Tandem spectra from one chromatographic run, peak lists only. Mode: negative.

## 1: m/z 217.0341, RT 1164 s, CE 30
m/z|I(rel)
70.9357|13
72.9768|16
86.0086|66
87.0051|53
97.9006|13
112.9848|22
130.0152|30
136.9153|14
172.0275|38
179.9688|14
187.8732|14
199.0250|15
200.0194|38
217.0329|999

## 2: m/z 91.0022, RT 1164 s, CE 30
m/z|I(rel)
59.8815|645
65.2095|595
65.5766|702
72.9768|999

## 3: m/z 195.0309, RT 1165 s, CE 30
m/z|I(rel)
61.0087|300
89.0036|999
96.9584|289
116.9993|509
119.0140|195
130.9908|694
133.0076|171
148.9840|326
160.8403|503
162.0466|137
176.9792|150
190.9990|386
193.0153|298
195.0301|152

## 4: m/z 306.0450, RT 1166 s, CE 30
m/z|I(rel)
78.9574|79
114.8507|59
130.0166|205
131.0124|297
173.0269|167
174.0241|999
175.0191|995
218.0310|84
244.0256|195
262.0386|181
263.0352|107
287.0395|254
288.0331|595
289.0333|240

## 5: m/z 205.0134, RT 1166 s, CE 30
m/z|I(rel)
130.0167|119
131.0122|192
158.0107|342
159.0082|999
161.0242|20
174.0243|30
175.0200|76
205.0131|20

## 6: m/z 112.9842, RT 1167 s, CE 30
m/z|I(rel)
68.9943|999
69.7642|82
112.9848|38

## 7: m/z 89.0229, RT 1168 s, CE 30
m/z|I(rel)
60.9915|102
72.1304|64
79.8134|53
89.0233|999

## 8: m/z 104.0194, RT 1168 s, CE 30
m/z|I(rel)
51.8211|960
54.7571|999
55.9857|987
98.3533|960

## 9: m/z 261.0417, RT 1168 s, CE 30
m/z|I(rel)
129.0198|259
130.0167|999
131.0123|627
216.0385|24
217.0327|174
218.0310|240
219.0268|35
243.0309|114
244.0262|87
261.0437|99

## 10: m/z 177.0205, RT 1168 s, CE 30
m/z|I(rel)
78.9574|510
92.9947|103
100.0068|96
101.0037|999
107.9525|35
113.0008|74
131.0151|114
132.0122|52
132.9872|43
141.8672|107
146.0259|131
146.9592|51
158.9249|179
175.0033|165

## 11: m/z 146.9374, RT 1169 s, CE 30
m/z|I(rel)
71.2610|999
80.7867|495
87.9238|741
99.7247|474
110.3470|457
112.7869|502
143.2346|459

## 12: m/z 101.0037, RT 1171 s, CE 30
m/z|I(rel)
61.9154|149
74.0632|146
81.0933|165
101.0036|999

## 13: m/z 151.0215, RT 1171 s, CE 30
m/z|I(rel)
97.1025|89
104.0196|156
105.0157|999
122.9501|91
131.0123|213

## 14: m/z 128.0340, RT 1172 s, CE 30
m/z|I(rel)
103.9321|374
117.8538|342
125.8544|366
128.0344|999

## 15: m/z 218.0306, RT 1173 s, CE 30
m/z|I(rel)
68.9942|15
77.0707|9
86.0085|21
87.0052|54
96.9584|11
101.0036|21
112.9840|55
129.0198|13
130.0152|17
131.0123|14
173.0269|20
200.0221|15
218.0310|999

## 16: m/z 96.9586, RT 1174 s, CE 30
m/z|I(rel)
78.9574|136
79.9557|47
96.9584|999

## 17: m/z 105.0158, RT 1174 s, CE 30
m/z|I(rel)
71.0935|646
72.3424|659
82.3348|556
105.0179|999

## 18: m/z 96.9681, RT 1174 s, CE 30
m/z|I(rel)
78.9574|999
79.9556|315

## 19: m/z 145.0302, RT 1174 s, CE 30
m/z|I(rel)
72.9739|216
87.0244|282
101.0045|310
111.1485|178
145.0303|999

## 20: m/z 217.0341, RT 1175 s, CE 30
m/z|I(rel)
86.0085|61
87.0051|54
101.0036|24
110.1406|21
131.0123|26
188.0247|40
189.0191|25
195.8724|21
200.0194|57
217.0327|999

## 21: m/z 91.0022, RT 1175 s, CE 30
m/z|I(rel)
62.2402|864
72.5447|999
79.3803|885

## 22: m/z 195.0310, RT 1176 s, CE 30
m/z|I(rel)
61.0087|362
78.9574|90
88.0075|110
89.0034|773
96.9584|369
116.9981|374
119.0140|145
130.9908|397
148.9840|257
160.8405|999
177.0149|97
190.9990|323
193.0150|447
195.0301|208

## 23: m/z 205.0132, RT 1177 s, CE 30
m/z|I(rel)
75.0074|51
101.0036|39
125.8718|42
130.0167|125
131.0122|270
157.8621|35
158.0109|410
159.0082|999
160.0250|27
161.0223|36
161.8491|31
174.0221|37
175.0215|76
176.9703|36

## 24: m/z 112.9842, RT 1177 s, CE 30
m/z|I(rel)
68.9942|999
112.9835|62

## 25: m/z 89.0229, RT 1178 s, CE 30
m/z|I(rel)
59.0125|67
60.9915|67
87.0598|52
89.0233|999

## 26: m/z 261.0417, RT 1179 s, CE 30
m/z|I(rel)
129.0197|271
130.0166|999
131.0122|669
216.0385|25
217.0360|182
218.0309|221
219.0268|39
243.0311|94
244.0244|84
261.0404|95

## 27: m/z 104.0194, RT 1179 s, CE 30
m/z|I(rel)
54.4925|559
55.8390|491
59.1348|642
72.9916|999
91.8703|585

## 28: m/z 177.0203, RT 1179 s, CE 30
m/z|I(rel)
78.9574|410
92.9947|72
100.0078|163
101.0035|999
113.0008|36
115.0202|23
131.0135|100
132.0122|31
141.8672|95
146.0262|157
148.9547|31
158.9249|165
174.0090|29
175.0036|233

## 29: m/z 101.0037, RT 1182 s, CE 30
m/z|I(rel)
72.1583|127
76.4278|106
85.3009|97
88.0083|108
101.0035|999

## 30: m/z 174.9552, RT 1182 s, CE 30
m/z|I(rel)
100.0077|94
101.0034|149
118.9649|90
131.0151|33
145.0301|39
146.0255|57
146.9608|999
160.9758|31

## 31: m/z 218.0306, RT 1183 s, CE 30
m/z|I(rel)
51.9636|15
59.8876|18
86.0418|17
87.0051|50
101.0036|19
112.9848|85
127.8697|16
189.0191|17
200.0194|28
218.0310|999

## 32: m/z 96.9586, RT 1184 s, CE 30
m/z|I(rel)
78.9574|108
79.9556|44
96.9584|999

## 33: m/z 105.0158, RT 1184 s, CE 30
m/z|I(rel)
72.0967|717
72.9916|670
96.3087|441
98.7719|420
101.5663|421
105.0179|999

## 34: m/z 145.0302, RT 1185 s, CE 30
m/z|I(rel)
51.0365|72
87.0244|174
88.0655|82
101.0036|149
145.0299|999

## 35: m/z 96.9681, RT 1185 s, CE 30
m/z|I(rel)
78.9574|999
79.9557|341

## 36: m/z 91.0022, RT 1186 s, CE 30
m/z|I(rel)
59.1391|911
63.6844|962
66.1444|840
67.8275|862
72.7091|839
78.6932|999

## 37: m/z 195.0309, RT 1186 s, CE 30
m/z|I(rel)
61.0087|308
88.0075|84
89.0041|562
92.9275|84
96.9582|355
116.9993|206
119.0140|77
130.9907|245
148.9840|79
160.8419|999
190.9990|210
191.8002|56
193.0146|265
195.0301|156

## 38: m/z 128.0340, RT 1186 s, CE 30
m/z|I(rel)
50.8881|317
54.8626|284
56.5284|305
72.9733|362
86.5169|329
128.0344|999

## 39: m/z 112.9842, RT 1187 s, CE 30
m/z|I(rel)
68.9943|999
112.9838|55

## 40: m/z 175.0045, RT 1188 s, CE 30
m/z|I(rel)
72.9916|28
75.0074|20
100.0078|133
101.0036|214
118.9648|82
131.0151|46
145.0283|63
146.0257|129
146.9592|999
160.9758|52

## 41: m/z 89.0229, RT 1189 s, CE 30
m/z|I(rel)
52.5390|41
62.9632|47
65.4855|40
72.6222|57
85.2502|42
89.0231|999

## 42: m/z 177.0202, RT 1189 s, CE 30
m/z|I(rel)
78.9574|277
92.9947|30
100.0076|138
101.0036|999
113.0008|28
131.0153|74
141.8674|86
146.0257|152
158.9247|80
174.0069|28
175.0038|202

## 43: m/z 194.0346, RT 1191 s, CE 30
m/z|I(rel)
61.0087|441
71.9888|143
75.1012|123
88.0075|388
89.0034|999
96.9583|750
116.0022|169
116.9993|476
130.9909|330
146.0259|206
162.8380|308
164.0350|126
175.0215|146
190.9990|479

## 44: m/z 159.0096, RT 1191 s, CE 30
m/z|I(rel)
72.9727|19
86.9921|19
100.0077|82
101.0035|227
102.9868|49
115.0190|30
130.9826|168
131.9834|19
159.0102|999

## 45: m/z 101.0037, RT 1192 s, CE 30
m/z|I(rel)
85.6758|73
101.0036|999

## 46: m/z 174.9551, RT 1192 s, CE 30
m/z|I(rel)
72.9916|25
75.0074|21
100.0076|119
101.0035|280
118.9647|76
131.0151|35
145.0300|68
146.0258|104
146.9608|999
160.9758|36

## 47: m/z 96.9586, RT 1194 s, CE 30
m/z|I(rel)
78.9574|129
79.9556|44
96.9584|999

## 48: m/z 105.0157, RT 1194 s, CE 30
m/z|I(rel)
72.9916|728
86.9536|256
88.5946|238
105.0179|999

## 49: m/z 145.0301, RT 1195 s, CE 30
m/z|I(rel)
87.0244|252
98.8679|93
101.0036|157
145.0301|999

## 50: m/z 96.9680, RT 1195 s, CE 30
m/z|I(rel)
78.9574|999
79.9557|342

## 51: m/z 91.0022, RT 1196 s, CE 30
m/z|I(rel)
66.8687|999
68.1967|925
72.5447|999

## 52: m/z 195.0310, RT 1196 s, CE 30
m/z|I(rel)
61.0089|199
88.0075|47
89.0034|421
92.9275|44
93.9038|43
96.9582|196
116.9981|151
119.0140|45
130.9909|138
148.9823|65
160.8403|999
190.9990|132
193.0153|132
195.0301|130

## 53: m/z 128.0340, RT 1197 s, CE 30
m/z|I(rel)
52.3412|402
52.5180|431
55.3292|389
57.9721|372
65.3586|405
71.5718|859
79.5469|406
83.6492|390
87.3061|415
123.3181|490
128.0344|999

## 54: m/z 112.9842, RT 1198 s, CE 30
m/z|I(rel)
68.9943|999
112.9837|50

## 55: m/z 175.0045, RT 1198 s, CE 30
m/z|I(rel)
72.9916|29
75.0074|44
100.0078|163
101.0036|337
118.9648|85
130.0181|21
131.0137|48
145.0287|111
146.0258|186
146.9594|999
147.9630|24
160.9758|28

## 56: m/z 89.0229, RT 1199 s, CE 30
m/z|I(rel)
57.3273|44
60.9915|84
72.6216|81
76.8485|51
83.6159|49
89.0232|999

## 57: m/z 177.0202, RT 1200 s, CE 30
m/z|I(rel)
78.9574|209
92.9938|27
100.0079|97
101.0036|999
113.0008|21
131.0135|59
133.0294|25
141.8673|71
146.0259|206
158.9246|63
174.0090|31
175.0040|171

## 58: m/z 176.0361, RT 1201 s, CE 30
m/z|I(rel)
75.0074|23
78.9574|195
100.0077|289
101.0035|999
118.9647|22
131.0150|70
133.0309|26
145.0301|32
146.0257|442
146.9608|148
147.9630|27
158.9247|61
174.0090|54
176.0361|62

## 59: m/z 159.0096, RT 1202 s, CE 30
m/z|I(rel)
72.9916|20
86.9921|21
100.0068|39
101.0037|194
102.9878|25
114.0228|16
114.9874|34
130.9825|135
131.9834|15
141.8656|16
159.0102|999

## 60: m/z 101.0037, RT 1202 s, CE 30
m/z|I(rel)
63.4671|61
72.2101|64
79.4945|65
101.0035|999

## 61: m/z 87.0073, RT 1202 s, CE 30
m/z|I(rel)
50.9864|427
60.0502|428
82.7830|419
83.3013|380
87.0075|999

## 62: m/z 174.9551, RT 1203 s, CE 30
m/z|I(rel)
72.9916|49
75.0074|34
100.0077|135
101.0036|330
118.9651|81
130.0181|25
131.0137|42
145.0284|103
146.0257|137
146.9594|999
160.9758|27

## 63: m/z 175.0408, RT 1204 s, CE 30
m/z|I(rel)
72.9916|37
75.0074|35
100.0078|193
101.0036|345
118.9648|111
131.0137|49
145.0289|88
146.0258|346
146.9593|999
147.9647|21
160.9758|29
175.0412|511

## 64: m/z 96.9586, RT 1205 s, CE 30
m/z|I(rel)
78.9574|143
79.9557|46
96.9584|999

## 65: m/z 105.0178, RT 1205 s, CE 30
m/z|I(rel)
70.9601|470
72.9916|525
105.0179|999

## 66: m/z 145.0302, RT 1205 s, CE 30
m/z|I(rel)
87.0244|345
100.1055|75
101.0036|257
130.9867|75
131.1304|82
145.0298|999

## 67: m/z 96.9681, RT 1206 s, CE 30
m/z|I(rel)
78.9574|999
79.9556|315

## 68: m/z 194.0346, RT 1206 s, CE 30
m/z|I(rel)
61.0087|386
88.0075|291
89.0033|999
96.9593|314
116.9995|466
119.0140|195
130.9909|343
146.0259|259
158.8468|183
162.8380|274
164.0370|226
171.1321|100
190.0039|174
190.9990|296

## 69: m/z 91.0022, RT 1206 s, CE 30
m/z|I(rel)
52.7150|911
63.0011|919
68.7254|940
71.0549|873
72.2771|952
72.5418|999

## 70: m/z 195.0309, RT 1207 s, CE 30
m/z|I(rel)
61.0089|145
89.0034|296
96.9584|107
116.9983|136
119.0152|44
130.9909|106
146.0259|45
147.0099|30
148.9823|35
160.8403|999
190.9990|96
193.0149|140
195.0301|62

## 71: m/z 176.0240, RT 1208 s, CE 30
m/z|I(rel)
72.9916|40
75.0074|38
78.9573|218
100.0077|323
101.0035|999
118.9647|69
130.0181|33
131.0148|77
133.0309|28
145.0297|72
146.0257|654
146.9607|548
158.9247|66
174.0091|75

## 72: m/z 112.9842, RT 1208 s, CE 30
m/z|I(rel)
68.9943|999
112.9848|33

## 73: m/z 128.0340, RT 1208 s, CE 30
m/z|I(rel)
65.0723|307
78.0097|343
99.0144|301
128.0344|999

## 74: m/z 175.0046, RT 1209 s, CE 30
m/z|I(rel)
72.9916|49
75.0074|36
100.0078|200
101.0036|318
117.0353|22
118.9648|81
131.0151|47
145.0283|94
146.0258|240
146.9593|999
147.9630|20
160.9758|25

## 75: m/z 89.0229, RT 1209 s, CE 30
m/z|I(rel)
54.6796|49
60.9915|57
71.3952|119
82.5407|46
87.0075|48
89.0233|999

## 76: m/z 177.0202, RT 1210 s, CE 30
m/z|I(rel)
78.9573|213
92.9947|20
100.0075|103
101.0035|999
131.0153|75
133.0294|30
141.8668|84
146.0257|248
158.9245|78
174.0090|22
175.0039|182

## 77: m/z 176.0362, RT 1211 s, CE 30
m/z|I(rel)
72.9916|26
75.0074|29
78.9573|162
100.0076|269
101.0035|999
131.0147|82
133.0294|32
145.0301|50
146.0257|527
146.9607|130
158.9245|62
174.0090|48
176.0344|86

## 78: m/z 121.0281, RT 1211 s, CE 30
m/z|I(rel)
54.2647|47
68.2603|52
72.9727|62
121.0279|999

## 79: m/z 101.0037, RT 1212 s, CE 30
m/z|I(rel)
71.9848|106
72.9266|77
87.0167|67
101.0036|999

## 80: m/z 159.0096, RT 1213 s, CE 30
m/z|I(rel)
62.0334|13
86.9921|13
100.0080|90
101.0037|193
102.9868|24
114.9874|16
116.9273|16
130.0152|14
130.9823|100
159.0102|999

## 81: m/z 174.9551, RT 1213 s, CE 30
m/z|I(rel)
72.9918|81
75.0074|50
100.0078|197
101.0036|397
118.9647|57
130.0181|21
131.0151|56
145.0285|129
146.0259|224
146.9593|999
160.9758|27

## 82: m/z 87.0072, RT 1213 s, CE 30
m/z|I(rel)
51.6555|414
72.9709|693
87.0075|999

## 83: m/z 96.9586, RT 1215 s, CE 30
m/z|I(rel)
78.9574|190
79.9556|46
96.9584|999

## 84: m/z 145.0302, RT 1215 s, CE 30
m/z|I(rel)
72.0973|88
87.0244|228
101.0036|262
145.0302|999

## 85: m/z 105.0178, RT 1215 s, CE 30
m/z|I(rel)
70.9589|358
72.9916|433
88.4871|129
105.0177|999

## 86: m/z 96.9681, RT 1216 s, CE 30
m/z|I(rel)
78.9574|999
79.9556|236

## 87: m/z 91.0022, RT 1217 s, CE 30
m/z|I(rel)
55.6168|756
70.3707|999

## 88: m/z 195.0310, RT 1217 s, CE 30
m/z|I(rel)
61.0087|82
88.0075|34
89.0034|193
92.9275|20
96.9584|50
116.9981|60
130.9909|75
146.0259|29
160.8402|999
190.9990|69
193.0153|78
195.0327|48

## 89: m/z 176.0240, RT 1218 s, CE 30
m/z|I(rel)
72.9916|27
75.0074|50
78.9573|155
100.0077|301
101.0035|999
118.9647|50
130.0181|28
131.0151|91
133.0294|39
145.0298|81
146.0258|597
146.9607|406
158.9247|58
174.0090|63

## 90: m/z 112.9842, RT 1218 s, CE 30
m/z|I(rel)
68.9942|999
112.9837|54

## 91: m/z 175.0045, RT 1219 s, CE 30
m/z|I(rel)
72.9917|63
75.0074|30
100.0078|200
101.0036|396
118.9649|94
131.0137|54
145.0284|124
146.0260|271
146.9594|999

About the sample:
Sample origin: Homo sapiens
Acquired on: Agilent 6545 QTOF
Run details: genotype: control (empty vector); material: breast cancer cells; extract: 80% methanol; strain: MDA-MB-231; chromatography: Reversed phase; Agilent InfityLab Poroshell 120 SB-C18 (100 x 2.1mm, 2.7um)
Project: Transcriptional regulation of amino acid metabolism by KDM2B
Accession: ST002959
